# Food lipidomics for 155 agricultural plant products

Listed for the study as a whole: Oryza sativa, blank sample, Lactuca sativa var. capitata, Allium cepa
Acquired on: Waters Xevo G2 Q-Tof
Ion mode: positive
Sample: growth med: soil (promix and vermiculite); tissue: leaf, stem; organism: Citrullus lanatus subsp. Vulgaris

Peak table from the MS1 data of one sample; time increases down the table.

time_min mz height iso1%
7.03 727.618 5.0e2 -
7.03 579.579 4.1e2 -
7.03 689.476 3.2e2 -
7.03 725.720 9.1e2 30
7.03 707.705 8.9e2 -
7.03 619.615 7.7e2 -
7.03 906.691 5.7e2 43
7.03 392.291 5.4e2 -
7.03 877.732 4.3e2 -
7.03 620.627 3.6e2 -
7.03 695.472 3.6e2 -
7.03 579.553 3.5e2 -
7.04 714.650 1.1e3 -
7.04 580.459 8.9e2 -
7.04 764.733 6.0e2 -
7.04 521.522 6.0e2 -
7.04 715.671 4.0e2 -
7.04 743.509 3.4e2 -
7.04 806.740 3.3e2 -
7.04 1468.017 1.0e3 -
7.04 1462.971 4.1e2 -
7.04 596.591 3.6e2 -
7.05 749.632 1.2e3 -
7.05 595.490 9.4e2 -
7.05 594.468 9.4e2 -
7.05 764.696 5.8e2 -
7.05 581.476 5.0e2 -
7.05 1469.965 4.9e2 -
7.05 596.603 4.5e2 -
7.05 199.174 4.0e2 -
7.05 767.747 3.8e2 -
7.05 750.622 9.2e2 -
7.05 338.339 8.3e2 -
7.05 183.152 6.9e2 -
7.05 1441.971 5.3e2 -
7.05 713.487 4.7e2 -
7.05 859.542 4.3e2 -
7.05 620.609 3.4e2 -
7.06 893.537 1.5e3 -
7.06 724.692 1.5e3 -
7.06 171.142 6.5e2 -
7.06 151.124 5.6e2 -
7.06 636.641 4.6e2 43
7.06 1449.956 4.4e2 -
7.06 787.605 4.2e2 -
7.06 724.722 1.3e3 -
7.06 1467.006 1.2e3 -
7.06 188.957 9.5e2 -
7.06 1010.850 8.8e2 -
7.06 147.932 8.0e2 -
7.06 782.569 5.9e2 -
7.06 759.557 3.8e2 -
7.06 892.551 3.7e2 -
7.06 450.354 3.3e2 -
7.07 128.109 8.3e2 -
7.07 1467.988 7.9e2 84
7.07 581.465 7.5e2 -
7.07 865.698 7.5e2 -
7.07 784.577 7.3e2 -
7.07 125.109 4.9e2 -
7.07 786.593 4.8e2 -
7.07 781.550 3.9e2 -
7.07 623.630 7.8e2 55
7.07 747.608 7.7e2 -
7.07 1441.001 6.9e2 -
7.07 792.607 3.4e2 -
7.08 888.764 9.6e2 -
7.08 1010.817 9.6e2 -
7.08 1462.943 8.1e2 -
7.08 1011.858 6.8e2 -
7.08 714.493 5.6e2 -
7.08 591.617 5.2e2 -
7.08 624.630 4.8e2 -
7.08 207.155 4.7e2 -
7.08 167.035 4.5e2 -
7.08 912.743 4.4e2 -
7.08 907.539 3.3e2 -
7.09 149.933 1.5e3 -
7.09 1011.822 1.1e3 -
7.09 1465.018 7.3e2 -
7.09 769.651 5.5e2 -
7.09 1440.974 4.1e2 -
7.09 279.158 4.1e2 -
7.10 756.553 8.4e2 -
7.10 712.482 5.5e2 51
7.11 1466.993 1.3e3 87
7.11 827.674 7.4e2 -
7.11 710.470 4.8e2 -
7.11 758.593 4.2e2 -
7.11 552.438 4.0e2 -
7.11 826.648 3.4e2 -
7.13 882.699 1.6e3 -
7.13 788.461 1.1e3 -
7.13 929.738 9.7e2 -
7.13 925.721 4.2e2 -
7.13 1449.997 3.4e2 -
7.16 681.556 1.6e3 -
7.16 545.526 1.1e3 -
7.16 817.608 8.6e2 76
7.16 409.385 8.3e2 -
7.16 690.621 7.9e2 -
7.16 712.502 7.3e2 -
7.16 467.318 5.5e2 -
7.16 982.815 4.7e2 -
7.16 908.533 3.7e2 -
7.16 780.637 3.7e2 -
7.16 806.734 3.5e2 -
7.18 1467.014 1.4e3 -
7.18 941.779 7.7e2 44
7.18 543.497 4.4e2 -
7.18 760.589 3.3e2 -
7.21 1020.824 1.0e3 75
7.21 149.930 9.6e2 -
7.21 911.665 9.2e2 53
7.21 690.500 8.2e2 -
7.21 980.796 6.1e2 -
7.21 1008.811 6.0e2 -
7.21 129.101 4.5e2 -
7.21 974.784 3.9e2 -
7.23 896.713 5.5e2 -
7.23 1467.044 3.9e2 -
7.25 902.045 7.7e2 65
7.25 748.682 6.3e2 -
7.25 901.032 5.9e2 -
7.25 392.281 5.2e2 -
7.25 895.532 5.1e2 -
7.25 786.589 3.7e2 -
7.25 738.727 6.1e2 -
7.25 852.714 5.1e2 -
7.25 784.573 3.8e2 -
7.26 760.575 3.6e2 -
7.28 915.800 5.6e2 -
7.28 882.746 4.9e2 -
7.28 726.667 4.7e2 -
7.28 914.785 1.1e3 56
7.28 878.731 1.1e3 42
7.28 758.581 7.4e2 -
7.28 862.622 5.7e2 -
7.28 895.551 5.0e2 -
7.28 916.543 4.3e2 -
7.28 1444.011 3.9e2 -
7.28 125.108 3.3e2 -
7.28 778.534 3.3e2 -
7.29 533.532 7.4e2 -
7.29 149.933 6.5e2 -
7.29 699.657 5.0e2 -
7.29 714.519 4.0e2 -
7.29 443.368 3.3e2 -
7.30 651.405 1.3e3 -
7.30 983.281 7.2e2 51
7.30 710.481 4.9e2 -
7.30 137.105 4.5e2 -
7.31 682.708 1.6e3 48
7.31 653.405 8.6e2 52
7.31 868.747 5.8e2 -
7.31 916.047 3.6e2 -
7.31 564.545 3.5e2 -
7.32 980.277 1.6e3 78
7.32 659.624 8.5e2 -
7.32 543.488 5.6e2 -
7.32 155.116 5.0e2 -
7.33 1464.994 3.7e2 -
7.34 149.931 9.9e2 -
7.34 183.147 9.6e2 -
7.34 425.381 7.9e2 -
7.34 392.295 5.8e2 -
7.34 890.048 4.7e2 -
7.34 205.088 4.2e2 -
7.35 893.529 9.0e2 -
7.35 785.579 4.2e2 -
7.35 715.496 3.4e2 -
7.35 158.158 3.4e2 -
7.36 766.661 6.0e2 -
7.36 151.124 5.2e2 -
7.37 915.550 6.4e2 -
7.37 716.520 4.7e2 -
7.37 891.046 4.1e2 -
7.37 892.533 3.9e2 -
7.37 896.543 3.4e2 70
7.38 907.745 3.2e2 -
7.38 563.542 6.6e2 -
7.38 338.350 3.5e2 -
7.39 1038.872 6.5e2 -
7.39 1443.997 4.1e2 -
7.39 659.608 3.7e2 -
7.39 167.036 3.7e2 -
7.40 149.024 1.1e3 -
7.40 922.297 5.4e2 -
7.40 129.106 4.7e2 -
7.40 526.554 4.1e2 -
7.41 170.129 1.1e3 -
7.41 782.562 7.2e2 -
7.41 759.568 7.2e2 -
7.41 657.594 5.8e2 -
7.41 1038.852 5.6e2 -
7.41 142.123 3.5e2 -
7.41 721.701 3.2e2 -
7.41 910.763 3.2e2 -
7.42 921.315 1.1e3 -
7.42 756.573 8.9e2 -
